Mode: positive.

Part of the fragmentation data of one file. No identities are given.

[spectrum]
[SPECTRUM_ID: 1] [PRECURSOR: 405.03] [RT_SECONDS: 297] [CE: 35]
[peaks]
	219.97;145
	227.11;111
	288.92;276
	295.85;134
	300.15;104
	300.83;155
	303.14;116
	314.34;159
	314.99;336
	318.46;127
	329.06;124
	330.07;146
	330.97;138
	331.97;155
	332.89;203
	336.97;143
	344.33;125
	345.08;215
	348.79;337
	359.86;128
	360.90;254
	361.89;215
	363.74;119
	366.89;135
	376.90;325
	377.80;122
	381.92;148
	386.29;453
	386.97;999
	389.34;122
	390.11;208
	393.30;116
	394.97;243
	396.00;485
	398.34;438
	404.80;945

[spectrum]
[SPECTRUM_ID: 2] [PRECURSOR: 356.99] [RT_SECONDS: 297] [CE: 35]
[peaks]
	229.93;311
	236.87;211
	238.87;228
	246.64;312
	252.01;688
	268.17;218
	269.03;513
	269.96;672
	282.99;251
	283.87;239
	284.97;469
	286.07;999
	286.87;899
	290.79;230
	296.81;911
	298.27;295
	299.91;260
	300.93;252
	302.10;254
	312.16;248
	312.91;541
	313.94;332
	314.84;284
	317.72;236
	318.80;192
	328.84;556
	329.89;437
	330.87;360
	338.40;424
	339.23;454
	340.13;287
	342.87;186
	346.52;283
	347.54;711
	348.42;490
	356.78;609

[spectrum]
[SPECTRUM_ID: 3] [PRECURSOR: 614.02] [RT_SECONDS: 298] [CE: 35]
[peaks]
	285.86;128
	286.93;87
	287.98;85
	307.15;97
	355.03;364
	356.24;645
	357.03;999
	358.13;824
	359.08;245
	429.00;187
	468.61;99
	479.33;148
	485.37;410
	486.37;988
	487.03;329
	491.45;119
	504.90;93
	521.39;168
	539.14;110
	539.90;323
	540.91;117
	543.22;120
	543.84;948
	546.17;171
	551.52;200
	552.91;106
	554.00;120
	557.88;89
	570.00;204
	593.96;122
	595.80;766
	596.82;491
	598.27;85
	604.70;637
	605.54;197
	613.89;244

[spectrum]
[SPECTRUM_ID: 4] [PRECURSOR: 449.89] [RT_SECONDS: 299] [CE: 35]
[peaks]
	264.85;124
	322.05;205
	323.11;999
	340.58;108
	357.14;102
	359.94;170
	361.77;161
	373.86;97
	374.97;208
	375.92;122
	376.79;86
	377.82;132
	380.85;108
	389.42;132
	390.23;132
	391.08;105
	394.08;128
	395.17;123
	396.90;102
	404.85;248
	405.73;475
	406.84;179
	421.91;261
	422.92;202
	423.96;196
	424.90;159
	429.98;142
	431.39;90
	432.02;340
	433.13;102
	435.36;93
	437.62;149
	439.55;111
	440.77;813
	441.85;95
	449.91;332

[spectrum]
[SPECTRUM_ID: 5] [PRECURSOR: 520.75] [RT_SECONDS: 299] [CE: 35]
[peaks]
	281.14;237
	282.02;195
	298.91;317
	299.84;392
	334.97;514
	345.39;194
	346.04;203
	347.08;301
	369.92;347
	386.28;175
	392.03;555
	392.98;470
	394.03;319
	409.96;237
	428.03;395
	429.82;527
	430.83;348
	432.12;195
	444.92;260
	445.91;738
	447.09;340
	448.13;306
	449.90;174
	456.12;317
	456.94;511
	457.93;178
	460.06;391
	475.98;359
	476.79;709
	500.41;183
	502.14;999
	503.01;362
	504.13;624
	510.57;397
	511.34;548
	520.74;306

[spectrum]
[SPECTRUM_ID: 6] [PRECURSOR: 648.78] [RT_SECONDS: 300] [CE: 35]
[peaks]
	296.14;46
	324.01;115
	393.20;33
	411.21;145
	462.04;29
	480.22;82
	498.14;67
	499.16;25
	516.38;25
	520.33;27
	521.05;104
	522.02;47
	555.75;109
	556.89;35
	562.12;78
	567.82;475
	568.87;28
	569.90;28
	572.91;35
	574.98;30
	577.99;28
	580.01;32
	584.03;136
	585.23;40
	603.41;30
	604.68;43
	605.44;34
	628.86;27
	630.37;999
	631.08;656
	636.44;605
	637.28;29
	638.80;25
	639.47;54
	640.14;50
	648.66;29

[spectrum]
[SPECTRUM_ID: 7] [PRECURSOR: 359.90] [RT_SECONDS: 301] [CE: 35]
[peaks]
	175.06;160
	232.83;262
	250.82;172
	271.08;204
	272.92;122
	285.09;237
	287.04;159
	287.86;240
	289.10;122
	290.81;174
	292.05;194
	296.17;187
	299.01;246
	299.83;571
	300.76;214
	301.89;122
	303.11;337
	304.00;164
	304.78;151
	305.71;184
	314.54;182
	315.76;999
	316.92;364
	318.02;144
	321.58;172
	332.09;235
	333.24;254
	334.24;194
	336.73;156
	341.26;261
	341.98;410
	344.13;193
	350.37;320
	351.36;152
	357.98;135
	359.90;716

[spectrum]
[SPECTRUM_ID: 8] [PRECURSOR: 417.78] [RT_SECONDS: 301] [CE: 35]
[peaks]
	128.94;148
	175.03;294
	231.81;240
	232.93;276
	273.11;149
	289.21;134
	290.17;335
	291.12;282
	304.36;136
	324.64;153
	328.86;139
	329.89;222
	332.59;131
	340.66;147
	342.27;260
	342.93;807
	343.91;359
	344.84;179
	345.91;190
	346.89;225
	354.05;360
	355.02;209
	356.31;135
	358.03;144
	359.05;156
	373.20;239
	373.95;448
	374.79;208
	375.93;188
	388.83;144
	389.92;149
	398.87;443
	399.98;999
	406.39;748
	408.85;512
	417.89;457

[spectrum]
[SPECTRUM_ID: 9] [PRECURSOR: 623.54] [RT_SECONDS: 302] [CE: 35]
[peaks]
	174.97;49
	187.00;33
	235.22;63
	257.25;55
	263.06;122
	274.16;51
	307.20;102
	321.19;41
	326.13;112
	332.19;134
	344.12;365
	350.21;61
	361.38;48
	403.17;134
	413.44;33
	420.22;46
	421.18;34
	431.10;190
	434.94;199
	489.25;33
	494.94;246
	496.01;36
	496.87;42
	548.20;33
	548.97;74
	553.47;37
	554.62;29
	558.67;68
	560.07;39
	563.24;87
	578.27;35
	605.41;697
	606.49;999
	607.40;125
	611.32;88
	614.13;78

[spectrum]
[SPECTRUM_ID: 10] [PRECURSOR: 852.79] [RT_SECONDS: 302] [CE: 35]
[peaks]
	307.02;254
	481.00;304
	510.47;233
	561.22;205
	568.28;149
	585.02;107
	589.91;106
	595.58;395
	600.93;139
	667.28;96
	668.09;174
	672.58;148
	675.15;181
	702.21;163
	716.24;190
	722.96;155
	725.49;299
	734.96;154
	736.51;412
	743.24;293
	762.12;176
	770.09;173
	772.17;261
	778.57;999
	781.46;497
	784.46;105
	787.91;217
	789.11;800
	833.95;443
	834.66;353
	835.85;687
	836.58;238
	837.85;144
	840.83;272
	841.92;553
	844.25;252

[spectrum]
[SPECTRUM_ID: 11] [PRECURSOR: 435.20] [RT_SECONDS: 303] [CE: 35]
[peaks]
	306.94;999
	308.01;70
	308.93;16
	324.92;13
	325.86;19
	326.83;23
	330.91;21
	344.94;52
	359.20;22
	360.97;25
	362.45;47
	363.95;25
	367.05;13
	371.85;30
	374.42;13
	375.54;26
	377.20;24
	378.68;54
	379.56;15
	380.81;16
	389.89;21
	390.94;56
	391.88;43
	392.99;18
	394.06;12
	406.74;23
	407.88;13
	408.83;16
	409.56;20
	414.89;12
	416.80;68
	420.25;26
	425.65;70
	426.65;45
	428.95;14
	432.69;22

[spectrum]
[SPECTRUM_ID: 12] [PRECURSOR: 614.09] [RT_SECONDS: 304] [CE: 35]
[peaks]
	222.07;55
	286.84;79
	355.21;112
	356.06;224
	357.24;348
	358.18;266
	359.13;84
	428.30;89
	428.98;122
	437.99;51
	441.00;51
	446.31;45
	468.31;78
	485.43;245
	486.48;999
	500.99;43
	522.17;134
	524.13;60
	539.94;130
	541.32;57
	543.86;354
	546.17;68
	549.83;91
	550.97;103
	551.97;115
	553.19;76
	554.11;70
	555.11;45
	557.51;43
	593.89;45
	595.38;142
	596.06;408
	597.00;124
	598.45;44
	604.76;240
	605.95;178
